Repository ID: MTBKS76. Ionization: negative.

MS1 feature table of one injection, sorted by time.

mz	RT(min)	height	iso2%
643.055	50.47	9.6e3	-
272.887	50.47	9.6e3	-
245.516	50.47	5.4e3	-
565.112	50.50	1.3e4	-
827.193	50.50	7.5e3	-
883.186	50.50	6.4e3	-
543.184	50.50	4.7e3	-
401.019	50.50	3.8e3	-
1101.392	50.52	1.0e4	-
869.118	50.52	7.1e3	-
605.052	50.52	5.9e3	-
271.036	50.52	5.7e3	-
271.100	50.52	2.8e3	-
885.458	50.54	1.9e4	-
515.010	50.54	9.8e3	-
582.107	50.54	9.1e3	-
768.096	50.54	6.3e3	-
271.049	50.54	4.8e3	-
246.514	50.54	3.9e3	-
688.158	50.57	1.3e4	-
1158.532	50.57	5.4e3	-
560.022	50.57	4.7e3	-
514.016	50.57	4.1e3	-
355.023	50.65	2.4e3	-
845.483	50.65	2.2e3	-
865.301	50.71	3.7e3	-
440.929	50.82	2.9e3	-
1148.701	50.91	2.9e3	-
394.108	50.95	6.6e3	-
649.368	50.95	2.2e3	-
573.141	51.02	2.6e3	-
219.966	51.02	2.3e3	-
484.071	51.06	8.1e3	-
242.176	51.06	6.7e3	-
369.059	51.10	6.7e3	-
603.152	51.10	5.2e3	-
150.536	51.10	4.9e3	-
521.042	51.10	4.8e3	68
650.183	51.10	4.7e3	-
415.065	51.10	3.0e3	-
